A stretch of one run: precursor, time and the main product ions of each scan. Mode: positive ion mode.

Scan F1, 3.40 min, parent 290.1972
85.0274 | 19 / 86.0968 | 11 / 110.0746 | 6 / 129.0943 | 13 / 135.1135 | 9 / 137.0367 | 7 / 146.0553 | 5 / 154.0257 | 7 / 157.0500 | 4 / 162.0299 | 8 / 165.0213 | 6 / 184.1029 | 9 / 189.0397 | 6 / 189.0667 | 5 / 190.8736 | 4 / 224.0589 | 5 / 236.9037 | 8 / 237.9862 | 5 / 242.0483 | 4 / 255.0095 | 5 / 265.1569 | 5 / 276.1624 | 10 / 282.1096 | 9 / 288.1477 | 9 / 290.1984 | 100

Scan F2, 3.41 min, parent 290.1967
84.0449 | 12 / 84.9121 | 7 / 85.0263 | 20 / 85.1046 | 9 / 86.0326 | 10 / 105.0012 | 8 / 119.0838 | 6 / 132.0108 | 18 / 135.0735 | 9 / 145.0425 | 10 / 148.0480 | 13 / 154.0976 | 5 / 157.0562 | 17 / 177.0061 | 7 / 188.0014 | 9 / 192.0245 | 11 / 194.0480 | 8 / 202.0892 | 6 / 217.1288 | 12 / 226.0739 | 9 / 229.1492 | 9 / 243.0891 | 9 / 258.1010 | 7 / 261.1388 | 12 / 272.9124 | 11 / 276.8170 | 13 / 277.0735 | 10 / 290.1982 | 100

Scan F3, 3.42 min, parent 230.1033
85.0299 | 2 / 119.0329 | 4 / 124.0740 | 6 / 129.1042 | 2 / 142.0287 | 2 / 142.0861 | 14 / 144.9633 | 3 / 153.9983 | 3 / 160.1328 | 3 / 166.0526 | 3 / 166.0884 | 3 / 168.9966 | 3 / 169.1070 | 3 / 170.0452 | 2 / 170.0795 | 13 / 171.0852 | 11 / 172.0047 | 3 / 175.0406 | 3 / 183.0321 | 5 / 184.0945 | 6 / 185.1044 | 3 / 186.0676 | 2 / 188.0911 | 8 / 190.0221 | 4 / 202.0779 | 2 / 211.1383 | 3 / 212.0428 | 3 / 213.1217 | 3 / 214.1432 | 3 / 216.2642 | 3 / 217.0774 | 2 / 228.1224 | 2 / 230.1044 | 100

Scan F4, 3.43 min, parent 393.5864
84.0428 | 11 / 86.0928 | 15 / 87.0470 | 9 / 101.0725 | 7 / 119.0330 | 13 / 120.0653 | 7 / 130.0854 | 7 / 133.0645 | 9 / 136.0618 | 100 / 148.0548 | 8 / 150.0274 | 10 / 175.1513 | 11 / 186.0844 | 10 / 198.0657 | 7 / 201.1306 | 8 / 228.1619 | 11 / 236.1220 | 8 / 269.1469 | 8 / 273.1421 | 9 / 285.1237 | 9 / 287.0768 | 8 / 300.0456 | 7 / 302.0736 | 8 / 328.1947 | 9 / 331.1799 | 7 / 341.1277 | 9 / 348.0700 | 32 / 359.1469 | 10 / 362.8000 | 9 / 369.0140 | 9 / 370.1901 | 7 / 372.1583 | 8 / 376.1873 | 7 / 378.7160 | 12 / 381.4702 | 10 / 391.7057 | 14

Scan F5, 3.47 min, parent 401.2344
76.0368 | 6 / 84.0429 | 21 / 86.0590 | 12 / 86.0965 | 15 / 101.1059 | 6 / 114.0546 | 13 / 120.0795 | 5 / 129.0353 | 7 / 129.1049 | 8 / 133.0620 | 13 / 152.1418 | 6 / 159.0823 | 6 / 183.1203 | 8 / 186.0735 | 6 / 187.0633 | 6 / 204.9948 | 8 / 209.1075 | 7 / 226.1911 | 7 / 243.1469 | 6 / 319.1826 | 5 / 320.1152 | 6 / 322.9585 | 5 / 327.1809 | 6 / 344.0895 | 8 / 354.0370 | 8 / 358.1308 | 6 / 366.2476 | 6 / 369.2129 | 6 / 389.1715 | 5 / 393.2410 | 7 / 393.9491 | 8 / 395.2295 | 12 / 399.2367 | 7 / 399.4695 | 6 / 401.2333 | 100

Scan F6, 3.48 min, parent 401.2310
86.0567 | 17 / 86.0956 | 22 / 102.0520 | 12 / 115.0554 | 19 / 129.1023 | 31 / 130.0608 | 12 / 133.0630 | 15 / 149.0134 | 14 / 150.0557 | 14 / 157.1337 | 14 / 188.1126 | 12 / 189.0880 | 14 / 205.0002 | 13 / 207.1583 | 13 / 228.1133 | 12 / 230.1545 | 13 / 236.9203 | 14 / 242.1569 | 12 / 248.1229 | 12 / 271.1405 | 13 / 300.0714 | 15 / 318.6809 | 16 / 319.0394 | 15 / 359.0891 | 16 / 365.1692 | 12 / 368.8544 | 20 / 369.1555 | 17 / 371.0207 | 13 / 375.2315 | 13 / 386.2262 | 14 / 387.8691 | 13 / 388.0840 | 14 / 398.6997 | 13 / 398.7522 | 18 / 399.4931 | 24 / 401.2320 | 100

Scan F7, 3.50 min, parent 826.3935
111.0791 | 11 / 169.0992 | 14 / 185.0458 | 12 / 185.0834 | 15 / 187.1084 | 48 / 188.1140 | 11 / 199.0695 | 23 / 240.1392 | 46 / 241.0854 | 36 / 242.0820 | 10 / 258.1608 | 20 / 259.0944 | 18 / 323.0995 | 11 / 324.1261 | 10 / 325.1030 | 13 / 330.1326 | 72 / 331.1350 | 26 / 362.1820 | 11 / 401.1689 | 40 / 426.2386 | 57 / 426.2846 | 10 / 427.2220 | 10 / 491.7448 | 10 / 497.2751 | 13 / 518.6328 | 11 / 521.2114 | 10 / 523.8318 | 11 / 640.2108 | 19 / 640.2946 | 100 / 641.3021 | 46 / 642.3077 | 21 / 671.7936 | 10 / 673.7422 | 10 / 791.2094 | 12 / 801.6190 | 10 / 823.4067 | 15

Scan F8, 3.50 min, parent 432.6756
84.0456 | 14 / 87.0537 | 8 / 101.0675 | 14 / 110.0691 | 9 / 120.0827 | 11 / 127.0907 | 7 / 136.0759 | 14 / 137.0623 | 10 / 143.1095 | 10 / 149.0592 | 8 / 185.1601 | 7 / 187.1150 | 7 / 197.0802 | 16 / 252.1314 | 8 / 268.1167 | 13 / 268.1827 | 8 / 277.1184 | 8 / 293.1327 | 10 / 297.0287 | 7 / 308.1283 | 9 / 312.1559 | 7 / 319.1088 | 8 / 322.1568 | 9 / 352.9932 | 8 / 375.1136 | 9 / 389.6651 | 9 / 393.1599 | 9 / 394.2079 | 7 / 397.1859 | 10 / 413.8844 | 8 / 417.2128 | 9 / 422.7580 | 7 / 425.2248 | 11 / 430.1985 | 7 / 430.9647 | 8 / 432.6776 | 100

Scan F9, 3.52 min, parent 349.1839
101.0694 | 6 / 115.9536 | 6 / 120.0811 | 8 / 136.0716 | 22 / 140.9952 | 7 / 155.0824 | 6 / 168.1223 | 4 / 175.9738 | 6 / 177.0351 | 3 / 194.0421 | 4 / 204.0305 | 4 / 204.0992 | 7 / 205.9403 | 7 / 218.0937 | 4 / 220.1482 | 4 / 226.0936 | 3 / 228.1404 | 4 / 235.1257 | 7 / 247.2883 | 11 / 250.9059 | 5 / 254.1750 | 5 / 263.1485 | 13 / 285.1369 | 5 / 285.1811 | 6 / 289.0162 | 3 / 296.1332 | 4 / 297.1387 | 6 / 304.9041 | 4 / 316.0857 | 5 / 329.1283 | 6 / 340.1851 | 6 / 341.6694 | 6 / 346.9831 | 6 / 347.1185 | 9 / 347.2064 | 4 / 349.1862 | 100

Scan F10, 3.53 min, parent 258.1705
85.0286 | 22 / 131.0028 | 20 / 146.9985 | 7 / 149.0148 | 12 / 158.1629 | 10 / 166.0907 | 9 / 166.9841 | 20 / 167.0196 | 6 / 167.9956 | 6 / 175.0434 | 8 / 178.9455 | 12 / 180.1252 | 3 / 184.9847 | 14 / 186.0994 | 5 / 189.0508 | 7 / 193.0355 | 12 / 194.0970 | 6 / 199.0909 | 8 / 201.0048 | 10 / 217.0852 | 9 / 221.0428 | 9 / 223.0562 | 5 / 225.9073 | 12 / 234.1167 | 6 / 236.8394 | 11 / 239.0851 | 8 / 241.1632 | 8 / 258.1721 | 100

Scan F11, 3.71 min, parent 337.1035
113.9996 | 4 / 116.0725 | 7 / 130.9991 | 4 / 135.0687 | 4 / 138.0530 | 7 / 144.0643 | 5 / 146.0636 | 4 / 149.0092 | 5 / 162.0791 | 4 / 172.1055 | 6 / 195.0178 | 5 / 206.0523 | 6 / 211.0150 | 2 / 213.0745 | 3 / 232.9875 | 6 / 238.0916 | 9 / 238.1874 | 6 / 250.0214 | 5 / 252.0293 | 4 / 252.9223 | 4 / 261.0206 | 5 / 265.0055 | 2 / 266.9847 | 6 / 268.9467 | 6 / 297.8214 | 5 / 299.1039 | 3 / 312.8615 | 5 / 313.1131 | 3 / 318.1475 | 5 / 322.9593 | 6 / 327.7340 | 7 / 335.1494 | 4 / 337.1038 | 100

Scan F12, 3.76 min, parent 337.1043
86.0964 | 9 / 129.0041 | 7 / 143.1158 | 8 / 157.0964 | 6 / 169.1337 | 14 / 174.0592 | 11 / 178.0588 | 8 / 187.1113 | 11 / 194.1262 | 8 / 206.0315 | 11 / 208.9538 | 7 / 212.1054 | 7 / 221.1488 | 11 / 227.1577 | 5 / 231.8493 | 11 / 234.1272 | 10 / 244.0649 | 12 / 246.9910 | 7 / 250.1521 | 8 / 256.8478 | 9 / 258.1302 | 6 / 261.0343 | 9 / 263.0010 | 8 / 265.9766 | 12 / 278.1403 | 7 / 281.1153 | 13 / 290.1033 | 8 / 301.2111 | 7 / 305.1142 | 17 / 318.7769 | 15 / 331.1233 | 8 / 335.1421 | 15 / 335.2170 | 10 / 337.1041 | 100

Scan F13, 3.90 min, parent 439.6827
83.0592 | 8 / 84.0810 | 19 / 85.0296 | 6 / 90.0531 | 7 / 96.0482 | 8 / 129.1069 | 6 / 148.0526 | 6 / 152.0710 | 7 / 170.0817 | 6 / 177.0961 | 10 / 183.1548 | 8 / 195.0445 | 7 / 200.0940 | 6 / 201.1220 | 13 / 240.1035 | 7 / 255.1557 | 7 / 269.1841 | 6 / 297.8658 | 8 / 321.1037 | 8 / 336.6908 | 8 / 369.7210 | 7 / 378.7361 | 6 / 396.6907 | 8 / 415.1792 | 8 / 419.2310 | 7 / 431.7147 | 8 / 431.8741 | 6 / 431.9029 | 8 / 434.2566 | 10 / 435.4119 | 6 / 435.4872 | 8 / 437.1227 | 9 / 437.2382 | 8 / 439.6842 | 100

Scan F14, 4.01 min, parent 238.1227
117.0917 | 9 / 130.9985 | 7 / 134.0704 | 8 / 143.0887 | 12 / 149.0599 | 8 / 191.0526 | 12 / 194.0989 | 10 / 201.1667 | 8 / 203.9874 | 8 / 238.1222 | 100

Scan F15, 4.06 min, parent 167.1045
84.9580 | 32 / 93.0357 | 4 / 97.0309 | 7 / 102.9633 | 4 / 120.0810 | 6 / 125.9828 | 14 / 132.0429 | 6 / 135.0351 | 5 / 140.1093 | 5 / 143.9599 | 3 / 143.9969 | 17 / 147.0326 | 5 / 155.0618 | 6 / 156.9563 | 3 / 162.0071 | 4 / 165.0029 | 5 / 167.1039 | 100

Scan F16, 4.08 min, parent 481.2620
120.0809 | 20 / 129.1020 | 18 / 131.0352 | 12 / 133.0629 | 22 / 134.0634 | 12 / 143.0961 | 14 / 216.1035 | 11 / 228.0661 | 12 / 245.1364 | 14 / 287.1180 | 17 / 307.1601 | 12 / 326.2167 | 14 / 344.1415 | 13 / 351.1429 | 11 / 379.1859 | 12 / 390.9342 | 13 / 401.1908 | 11 / 401.9557 | 14 / 410.7936 | 16 / 412.1952 | 11 / 423.0337 | 16 / 440.7590 | 12 / 446.1980 | 14 / 449.2363 | 12 / 463.2675 | 11 / 464.2353 | 13 / 464.4935 | 12 / 464.7280 | 14 / 470.7153 | 14 / 471.2213 | 12 / 477.2515 | 16 / 478.2045 | 13 / 478.5564 | 12 / 478.7438 | 14 / 479.2317 | 11 / 481.2623 | 100

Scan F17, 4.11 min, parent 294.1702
85.0164 | 13 / 85.0284 | 26 / 126.0221 | 7 / 149.0119 | 17 / 164.8354 | 6 / 182.0178 | 13 / 207.0582 | 9 / 231.0347 | 16 / 235.0982 | 10 / 238.9662 | 12 / 243.0286 | 12 / 250.9301 | 8 / 256.0182 | 10 / 257.8905 | 12 / 261.0589 | 15 / 263.2421 | 18 / 273.9873 | 13 / 278.0747 | 10 / 289.9398 | 12 / 294.1734 | 100

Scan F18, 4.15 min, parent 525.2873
86.0947 | 6 / 102.0533 | 5 / 120.0806 | 13 / 125.8762 | 6 / 129.1009 | 10 / 130.0503 | 8 / 157.0973 | 9 / 206.1370 | 6 / 209.0951 | 7 / 218.0942 | 6 / 255.1240 | 7 / 276.1717 | 5 / 277.1184 | 5 / 278.1241 | 5 / 288.1703 | 5 / 302.1521 | 6 / 309.1448 | 6 / 319.7109 | 6 / 355.1697 | 5 / 356.6999 | 6 / 357.1855 | 5 / 386.0928 | 6 / 394.1467 | 5 / 424.0868 | 6 / 424.4998 | 6 / 432.2350 | 5 / 454.9686 | 6 / 473.0805 | 7 / 478.2785 | 8 / 512.0758 | 7 / 514.2963 | 5 / 515.8604 | 5 / 522.2523 | 9 / 522.2823 | 9 / 523.4700 | 7 / 525.2869 | 100

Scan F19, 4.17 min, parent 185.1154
111.0760 | 7 / 122.0962 | 5 / 124.0741 | 12 / 132.9633 | 10 / 140.9974 | 9 / 143.9499 | 9 / 158.0040 | 7 / 159.9704 | 9 / 163.1141 | 18 / 164.1129 | 7 / 170.0487 | 11 / 175.0417 | 14 / 183.0131 | 8 / 183.0464 | 11 / 185.1156 | 100

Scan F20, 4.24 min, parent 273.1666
77.0040 | 7 / 79.0545 | 12 / 81.0707 | 8 / 86.0964 | 8 / 137.0479 | 7 / 138.9361 | 10 / 140.0981 | 14 / 153.0695 | 10 / 168.9835 | 11 / 184.0633 | 8 / 194.0632 | 6 / 198.0853 | 8 / 199.0052 | 12 / 219.0912 | 8 / 227.0097 | 5 / 231.0797 | 6 / 233.1014 | 9 / 235.0164 | 8 / 239.9698 | 9 / 257.0561 | 8 / 270.7348 | 6 / 273.1671 | 100

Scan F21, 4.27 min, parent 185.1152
84.9575 | 8 / 93.0201 | 15 / 109.0587 | 7 / 120.0355 | 7 / 128.0170 | 6 / 130.0654 | 8 / 137.0531 | 11 / 149.0133 | 12 / 160.9697 | 7 / 163.1101 | 7 / 166.0829 | 7 / 167.0242 | 5 / 181.1207 | 6 / 185.1140 | 100

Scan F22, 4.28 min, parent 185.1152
89.0414 | 11 / 98.9708 | 14 / 125.9859 | 10 / 145.1044 | 8 / 160.9689 | 7 / 161.9053 | 5 / 163.1149 | 16 / 164.9888 | 8 / 181.1295 | 12 / 185.1146 | 100

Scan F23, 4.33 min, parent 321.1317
136.0640 | 5 / 143.1127 | 4 / 145.0503 | 3 / 148.9445 | 5 / 149.0004 | 2 / 155.0830 | 4 / 163.0584 | 8 / 164.0713 | 5 / 179.0472 | 5 / 184.0718 | 5 / 192.0037 | 5 / 197.0971 | 5 / 198.0742 | 4 / 209.0037 | 9 / 217.0721 | 3 / 219.0587 | 6 / 221.0691 | 5 / 223.0513 | 9 / 228.0798 | 5 / 228.9738 | 9 / 245.0338 | 4 / 246.9899 | 3 / 258.0949 | 3 / 263.0360 | 5 / 269.9949 | 5 / 278.0186 | 4 / 280.9637 | 4 / 300.0037 | 5 / 301.1295 | 4 / 308.0333 | 5 / 319.1057 | 3 / 319.1992 | 5 / 321.1306 | 100

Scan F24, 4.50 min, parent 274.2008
84.9596 | 8 / 85.0057 | 12 / 85.0270 | 25 / 95.0837 | 11 / 103.0388 | 6 / 109.0998 | 10 / 147.9939 | 15 / 166.0134 | 10 / 185.0333 | 4 / 195.0131 | 8 / 200.9633 | 8 / 204.9402 | 10 / 204.9880 | 9 / 214.8018 | 8 / 215.0088 | 12 / 215.1286 | 15 / 221.1051 | 6 / 225.1665 | 13 / 227.0004 | 6 / 229.1209 | 6 / 230.0806 | 12 / 231.9455 | 12 / 231.9700 | 8 / 234.9862 | 6 / 245.1140 | 7 / 255.1432 | 12 / 259.1413 | 8 / 267.7886 | 10 / 270.9126 | 8 / 274.2036 | 100

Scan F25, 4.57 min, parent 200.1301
96.0786 | 5 / 112.0031 | 2 / 112.1130 | 15 / 113.1140 | 4 / 136.1086 | 3 / 137.1152 | 4 / 142.0860 | 3 / 147.0001 | 6 / 154.1241 | 51 / 155.1208 | 5 / 158.1055 | 4 / 158.1532 | 3 / 161.1367 | 3 / 170.0938 | 10 / 171.1021 | 15 / 176.0116 | 4 / 183.1444 | 9 / 200.1308 | 100

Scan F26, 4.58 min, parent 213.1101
84.9624 | 7 / 130.9989 | 8 / 143.9991 | 8 / 162.0063 | 6 / 166.0930 | 8 / 167.0148 | 8 / 184.9863 | 7 / 192.0072 | 12 / 213.1125 | 100

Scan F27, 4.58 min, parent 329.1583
85.1017 | 10 / 97.0645 | 7 / 123.8530 | 13 / 149.0120 | 15 / 149.0584 | 12 / 164.9892 | 12 / 184.9735 | 12 / 192.9839 | 9 / 195.0151 | 13 / 207.1228 | 9 / 211.0698 | 12 / 213.1576 | 6 / 215.0627 | 12 / 230.9332 | 7 / 233.0321 | 9 / 234.0955 | 12 / 234.9079 | 15 / 238.0284 | 16 / 262.9213 | 7 / 264.9938 | 8 / 271.0978 | 9 / 280.1095 | 8 / 283.1006 | 9 / 291.1363 | 10 / 300.1400 | 8 / 303.0222 | 10 / 321.1354 | 14 / 329.1552 | 100

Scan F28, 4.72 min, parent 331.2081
85.0295 | 5 / 99.9885 | 4 / 109.0976 | 5 / 120.0851 | 6 / 130.9986 | 2 / 145.0505 | 4 / 149.0610 | 4 / 153.0500 | 3 / 160.0823 | 5 / 166.9771 | 5 / 167.0304 | 4 / 179.0473 | 4 / 184.0935 | 4 / 191.0848 | 4 / 196.1717 | 2 / 213.1291 | 5 / 230.1054 | 3 / 250.1212 | 5 / 255.0093 | 3 / 255.0870 | 4 / 257.0154 | 2 / 275.0857 | 2 / 275.2619 | 6 / 283.0564 | 4 / 289.1335 | 4 / 293.0224 | 3 / 295.0763 | 6 / 307.0994 | 5 / 312.2590 | 2 / 314.1416 | 5 / 314.9645 | 4 / 320.1932 | 4 / 327.2550 | 2 / 329.1959 | 13 / 329.2367 | 6 / 331.2099 | 100

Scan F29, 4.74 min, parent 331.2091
109.0998 | 23 / 110.0992 | 4 / 115.0345 | 4 / 124.9665 | 6 / 125.0021 | 4 / 127.1108 | 23 / 149.0606 | 14 / 150.9747 | 4 / 159.0950 | 2 / 167.0295 | 6 / 184.0211 | 3 / 184.0928 | 2 / 187.1282 | 2 / 195.0006 | 5 / 203.0893 | 2 / 207.0968 | 4 / 208.9987 | 5 / 219.0717 | 4 / 220.9955 | 6 / 226.0712 | 4 / 234.9076 | 6 / 238.9784 | 2 / 255.0836 | 2 / 257.0090 | 10 / 261.0484 | 2 / 267.9867 | 6 / 268.0070 | 4 / 270.1308 | 3 / 271.1536 | 9 / 277.0925 | 3 / 281.0725 | 2 / 283.0644 | 5 / 315.1051 | 3 / 329.1219 | 8 / 329.1908 | 17 / 331.2097 | 100

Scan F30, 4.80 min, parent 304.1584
100.9895 | 8 / 122.0325 | 7 / 137.0005 | 8 / 138.9364 | 7 / 139.0774 | 8 / 140.9865 | 8 / 163.1135 | 10 / 181.1219 | 8 / 182.1497 | 9 / 185.9223 | 9 / 194.9465 | 10 / 201.0125 | 11 / 201.1655 | 10 / 204.0383 | 7 / 204.0783 | 10 / 205.0538 | 10 / 207.0487 | 13 / 210.8954 | 11 / 226.0291 | 16 / 230.0006 | 12 / 231.9932 | 12 / 240.1390 | 8 / 241.1287 | 9 / 247.0518 | 8 / 249.0568 | 7 / 252.1568 | 10 / 257.0843 | 9 / 258.1497 | 8 / 258.9998 | 8 / 259.1453 | 7 / 264.0163 | 9 / 280.9751 | 7 / 280.9997 | 18 / 281.0627 | 17 / 290.2176 | 13 / 304.1607 | 100

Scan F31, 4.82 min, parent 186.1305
83.0480 | 7 / 117.9765 | 11 / 145.1016 | 14 / 146.1101 | 14 / 162.0082 | 8 / 163.1172 | 100 / 164.0331 | 7 / 164.1184 | 17 / 166.9737 | 12 / 167.0204 | 8 / 176.8776 | 10 / 181.0131 | 16 / 181.1287 | 7

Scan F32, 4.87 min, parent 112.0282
84.0146 | 12 / 93.0191 | 14 / 99.0243 | 13 / 108.9018 | 5 / 112.0287 | 100

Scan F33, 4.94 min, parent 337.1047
81.0681 | 3 / 120.0771 | 7 / 149.0062 | 4 / 176.9983 | 8 / 199.9851 | 7 / 226.9865 | 7 / 236.1109 | 7 / 237.0127 | 10 / 245.0294 | 7 / 250.8506 | 6 / 256.0887 | 7 / 258.2109 | 7 / 270.1974 | 6 / 271.0121 | 5 / 272.9136 | 7 / 275.9946 | 6 / 282.0020 | 6 / 284.9664 | 8 / 287.1147 | 4 / 287.9602 | 8 / 328.1010 | 5 / 335.1268 | 4 / 335.1628 | 8 / 337.1058 | 100

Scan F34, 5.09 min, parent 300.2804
105.0489 | 16 / 132.0720 | 10 / 136.0596 | 10 / 139.1331 | 6 / 140.1405 | 39 / 140.1587 | 26 / 163.9649 | 9 / 173.0099 | 8 / 175.0385 | 12 / 181.0532 | 7 / 181.9701 | 7 / 183.1176 | 7 / 193.9796 | 7 / 205.0051 | 11 / 207.0611 | 8 / 209.1507 | 11 / 213.0959 | 7 / 221.0987 | 7 / 222.0022 | 7 / 228.0985 | 8 / 231.0965 | 9 / 235.1598 | 10 / 243.9588 | 8 / 253.9993 | 8 / 254.9918 | 9 / 287.1371 | 20 / 288.1564 | 15 / 296.0797 | 6 / 296.1183 | 11 / 296.9746 | 5 / 298.1590 | 18 / 300.2797 | 100

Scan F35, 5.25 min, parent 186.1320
99.0422 | 7 / 107.0856 | 6 / 121.0687 | 6 / 127.0796 | 6 / 127.0964 | 6 / 131.0014 | 8 / 131.9740 | 8 / 137.0572 | 7 / 143.0843 | 6 / 144.9867 | 5 / 145.1057 | 17 / 146.1008 | 6 / 151.0418 | 3 / 153.0936 | 5 / 163.1172 | 100 / 164.1179 | 11 / 167.9938 | 6 / 174.0440 | 10 / 176.0429 | 7 / 181.0059 | 7 / 181.1276 | 39 / 181.9447 | 6 / 182.1261 | 6 / 183.0130 | 4 / 186.1310 | 37

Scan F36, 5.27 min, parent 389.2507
99.8746 | 5 / 137.0385 | 12 / 149.0251 | 14 / 170.0282 | 13 / 177.0062 | 10 / 184.0765 | 10 / 190.0128 | 11 / 213.9881 | 10 / 223.0730 | 7 / 226.9972 | 10 / 239.1059 | 11 / 249.0781 | 6 / 253.0835 | 6 / 261.0327 | 7 / 267.0905 | 4 / 274.8663 | 8 / 294.8456 | 5 / 304.0358 | 13 / 315.1346 | 11 / 325.1369 | 10 / 330.9492 | 11 / 332.9858 | 8 / 335.9808 | 5 / 343.0140 | 7 / 343.1341 | 6 / 346.0755 | 9 / 349.1451 | 5 / 355.1788 | 10 / 367.2007 | 10 / 369.0138 | 9 / 369.1493 | 9 / 370.0631 | 12 / 370.9241 | 14 / 387.2341 | 93 / 389.2509 | 100

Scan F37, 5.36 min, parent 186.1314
89.0423 | 6 / 107.0540 | 8 / 116.9783 | 8 / 121.0513 | 8 / 121.0686 | 9 / 123.0544 | 9 / 123.0771 | 10 / 125.9888 | 7 / 127.0879 | 7 / 128.0925 | 8 / 141.0060 | 9 / 143.0877 | 9 / 144.9840 | 11 / 145.0544 | 10 / 145.1024 | 26 / 145.9497 | 10 / 161.0932 | 10 / 162.9555 | 8 / 163.1147 | 100 / 164.0784 | 10 / 165.0226 | 9 / 166.9607 | 9 / 181.1259 | 56 / 181.9418 | 5 / 182.1245 | 15 / 183.0041 | 4 / 183.0155 | 7 / 186.1286 | 27

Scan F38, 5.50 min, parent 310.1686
80.9472 | 14 / 134.0600 | 6 / 138.0211 | 43 / 139.0269 | 10 / 140.1424 | 8 / 146.0618 | 13 / 148.1199 | 7 / 163.0024 | 7 / 163.0262 | 8 / 170.9998 | 6 / 179.0656 | 8 / 180.0335 | 6 / 189.0831 | 6 / 198.0398 | 64 / 202.0159 | 9 / 206.9775 | 9 / 216.8980 | 8 / 217.9872 | 6 / 220.9974 | 11 / 237.0497 | 8 / 238.9249 | 6 / 242.0602 | 7 / 244.9951 | 6 / 248.9942 | 13 / 251.0651 | 11 / 252.7681 | 13 / 255.0141 | 6 / 263.1436 | 6 / 266.1442 | 8 / 268.9962 | 9 / 269.0927 | 7 / 288.9402 | 7 / 289.0507 | 11 / 294.9845 | 12 / 302.9502 | 7 / 310.1697 | 100

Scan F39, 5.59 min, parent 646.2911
173.1371 | 1 / 224.1537 | 2 / 230.0967 | 1 / 321.0486 | 1 / 370.1537 | 1 / 407.9856 | 1 / 462.2686 | 1 / 498.2820 | 2 / 498.8852 | 2 / 500.2153 | 5 / 501.2135 | 2 / 509.6209 | 1 / 518.1716 | 2 / 518.2257 | 8 / 519.2272 | 2 / 528.3882 | 1 / 536.2339 | 9 / 537.2369 | 2 / 538.2505 | 4 / 539.2408 | 1 / 539.9927 | 1 / 554.2468 | 100 / 555.1617 | 3 / 555.2490 | 34 / 555.4125 | 1 / 556.2511 | 11 / 558.2424 | 3 / 562.7256 | 1 / 563.2509 | 3 / 568.7252 | 1 / 572.2570 | 15 / 573.2652 | 3 / 575.2743 | 1 / 596.6943 | 1 / 625.7458 | 1 / 643.2817 | 2

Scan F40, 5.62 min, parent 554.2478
148.0035 | 2 / 183.9939 | 1 / 199.1450 | 1 / 248.0280 | 1 / 254.9767 | 1 / 282.0323 | 1 / 377.2496 | 1 / 395.2865 | 1 / 413.2664 | 1 / 445.1638 | 1 / 446.1658 | 1 / 500.2149 | 8 / 501.2238 | 3 / 502.2190 | 2 / 502.2596 | 1 / 510.2448 | 1 / 512.7323 | 1 / 518.2298 | 7 / 518.3750 | 1 / 519.2264 | 3 / 520.2823 | 1 / 524.2444 | 1 / 529.6221 | 1 / 534.3115 | 1 / 536.2429 | 12 / 537.1542 | 1 / 537.2330 | 3 / 538.2294 | 1 / 538.2817 | 7 / 539.2933 | 1 / 552.2705 | 1 / 554.2474 | 100

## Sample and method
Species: Mus musculus
Mass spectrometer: maXis
Preparation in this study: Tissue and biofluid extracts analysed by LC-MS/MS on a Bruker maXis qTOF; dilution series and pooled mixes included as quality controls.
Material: fetal liver
Treatment: poly I:C, Streptococcus
Project: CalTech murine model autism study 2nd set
